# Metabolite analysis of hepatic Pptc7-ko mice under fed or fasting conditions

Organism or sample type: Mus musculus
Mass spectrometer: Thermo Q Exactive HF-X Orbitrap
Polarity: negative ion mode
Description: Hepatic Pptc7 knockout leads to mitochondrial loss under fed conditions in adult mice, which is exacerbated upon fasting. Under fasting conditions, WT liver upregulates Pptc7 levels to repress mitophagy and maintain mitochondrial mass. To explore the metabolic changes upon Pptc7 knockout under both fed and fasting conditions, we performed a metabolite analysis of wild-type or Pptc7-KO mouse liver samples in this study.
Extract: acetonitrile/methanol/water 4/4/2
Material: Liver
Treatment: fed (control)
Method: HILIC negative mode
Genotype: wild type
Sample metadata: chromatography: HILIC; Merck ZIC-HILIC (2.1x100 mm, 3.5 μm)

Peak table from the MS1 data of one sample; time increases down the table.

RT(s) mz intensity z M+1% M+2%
486 213.879 6.9e5 - - -
486 168.835 6.9e5 - - -
486 253.827 6.5e5 - - -
486 194.905 6.4e5 - - -
486 604.361 5.9e5 - - -
486 221.800 5.1e6 - - -
486 235.953 4.4e6 - - -
486 580.362 3.7e6 1 27 -
486 506.325 1.7e6 1 29 -
486 144.865 1.5e6 - - -
486 171.027 1.3e6 - - -
486 146.862 1.3e6 - - -
486 217.878 1.0e6 - - -
486 187.860 9.4e5 - - -
486 178.814 8.3e5 - - -
486 158.870 6.9e5 - - -
487 124.987 1.1e6 - - -
487 130.991 1.0e6 - - -
487 504.309 4.1e6 1 28 -
487 88.969 1.0e6 - - -
487 89.077 7.8e5 - - -
487 292.943 6.1e5 - - -
488 148.906 7.5e5 - - -
488 281.099 1.5e6 1 15 -
488 557.321 1.2e6 1 33 -
488 531.304 6.7e5 - - -
489 636.349 1.6e6 1 30 -
489 158.938 1.5e6 - - -
489 116.928 1.1e6 - - -
489 162.981 9.5e5 - - -
489 201.113 7.9e5 - - -
489 537.331 7.4e5 - - -
489 174.001 7.1e5 - - -
489 141.047 6.6e5 - - -
489 599.320 6.6e5 - - -
489 127.896 4.9e6 - - -
489 216.830 1.8e6 - - -
489 253.031 1.5e6 - - -
489 552.331 1.3e6 1 32 -
489 290.945 8.1e5 - - -
490 212.834 4.3e6 - - -
490 85.003 1.4e6 - - -
490 214.832 4.6e6 - - -
491 155.873 5.3e6 - - -
491 157.871 3.1e6 - - -
491 116.971 1.4e6 - - -
491 98.948 1.3e6 - - -
491 130.050 8.1e5 - - -
491 159.869 7.9e5 - - -
492 246.074 2.6e6 1 13 -
492 167.931 2.1e6 - - -
492 147.044 1.0e6 - - -
492 322.060 7.1e5 - - -
492 203.868 2.1e6 - - -
492 148.906 2.0e6 - - -
492 248.973 1.5e6 - - -
492 120.037 1.4e6 - - -
492 140.985 8.5e5 - - -
492 149.944 7.3e5 - - -
492 197.963 6.5e5 - - -
492 169.928 6.4e5 - - -
493 140.908 2.0e6 - - -
493 147.946 1.8e6 - - -
493 205.867 1.8e6 - - -
493 146.850 1.1e6 - - -
493 88.969 8.1e5 - - -
494 131.090 1.1e6 - - -
495 110.975 4.8e6 - - -
495 146.907 4.7e6 - - -
495 313.931 2.3e6 - - -
495 165.942 7.2e5 - - -
495 195.953 6.0e5 - - -
497 524.299 7.5e5 1 27 -
498 141.123 1.2e6 - - -
498 147.079 7.0e5 - - -
498 391.908 6.2e5 - - -
499 140.984 6.2e5 - - -
500 129.018 1.6e6 1 7 -
501 129.990 1.2e6 - - -
501 99.008 2.0e6 - - -
501 85.003 1.1e6 - - -
502 116.971 1.2e6 - - -
502 171.065 7.7e5 - - -
503 288.076 2.4e6 1 13 -
503 226.075 1.6e6 - - -
503 283.164 1.1e6 - - -
503 272.099 9.9e5 1 12 19
503 215.064 8.3e5 - - -
503 188.045 7.5e5 - - -
504 99.008 1.5e6 - - -
504 79.956 1.4e6 - - -
504 140.984 6.8e5 - - -
505 127.001 1.8e6 - - -
507 88.969 5.9e5 - - -
508 91.029 1.3e6 - - -
508 85.003 1.2e6 - - -
509 148.906 1.6e6 - - -
509 94.980 3.2e6 - - -
509 218.103 1.1e6 - - -
511 292.176 1.2e6 1 14 -
